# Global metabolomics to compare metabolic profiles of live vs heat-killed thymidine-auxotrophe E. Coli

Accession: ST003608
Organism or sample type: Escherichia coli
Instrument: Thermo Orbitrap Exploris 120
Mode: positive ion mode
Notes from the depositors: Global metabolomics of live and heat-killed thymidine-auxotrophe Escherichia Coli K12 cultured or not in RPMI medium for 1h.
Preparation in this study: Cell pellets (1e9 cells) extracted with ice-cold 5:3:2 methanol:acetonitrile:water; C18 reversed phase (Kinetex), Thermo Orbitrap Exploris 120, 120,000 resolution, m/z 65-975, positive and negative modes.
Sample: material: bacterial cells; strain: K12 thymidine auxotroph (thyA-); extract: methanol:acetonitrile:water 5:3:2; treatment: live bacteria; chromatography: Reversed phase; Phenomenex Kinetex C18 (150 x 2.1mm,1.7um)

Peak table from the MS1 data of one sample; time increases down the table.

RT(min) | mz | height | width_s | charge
4.15 | 174.128 | 4.0e4 | 6 | -
4.15 | 145.954 | 4.0e4 | 9 | -
4.15 | 191.024 | 4.0e4 | 4 | -
4.15 | 205.045 | 3.5e4 | 4 | -
4.15 | 290.913 | 3.3e4 | 14 | -
4.16 | 114.967 | 1.5e5 | 4 | -
4.16 | 109.515 | 5.8e4 | 3 | -
4.16 | 120.026 | 5.7e4 | 1 | -
4.16 | 113.961 | 4.8e4 | 4 | -
4.16 | 136.463 | 3.2e4 | 3 | -
4.16 | 181.996 | 9.5e4 | 14 | -
4.16 | 154.986 | 4.9e4 | 4 | -
4.16 | 132.035 | 3.9e4 | 8 | -
4.16 | 246.862 | 3.0e4 | 4 | -
4.16 | 303.058 | 3.0e4 | 6 | -
4.17 | 69.495 | 4.0e4 | 1 | -
4.17 | 184.986 | 6.7e5 | 6 | -
4.17 | 103.561 | 4.9e4 | 2 | -
4.17 | 255.939 | 4.6e4 | 4 | -
4.17 | 69.994 | 3.6e4 | 8 | -
4.17 | 193.999 | 2.9e4 | 6 | -
4.18 | 141.983 | 7.9e4 | 4 | -
4.18 | 120.526 | 5.1e4 | 9 | -
4.18 | 172.996 | 4.4e4 | 1 | -
4.18 | 175.492 | 4.0e4 | 3 | -
4.18 | 189.008 | 3.8e4 | 5 | -
4.18 | 171.034 | 3.3e4 | 6 | -
4.18 | 285.917 | 3.1e4 | 3 | -
4.18 | 99.015 | 5.1e4 | 4 | -
4.18 | 113.518 | 4.6e4 | 4 | -
4.18 | 170.981 | 3.4e4 | 2 | -
4.18 | 146.973 | 3.3e4 | 3 | -
4.18 | 173.957 | 3.0e4 | 6 | -
4.19 | 68.993 | 6.9e5 | 2 | -
4.19 | 101.012 | 7.2e4 | 1 | -
4.19 | 100.112 | 4.4e4 | 6 | -
4.19 | 136.022 | 3.0e4 | 3 | -
4.19 | 145.930 | 3.0e4 | 9 | -
4.19 | 141.114 | 4.5e5 | 18 | -
4.19 | 120.037 | 9.9e4 | 2 | -
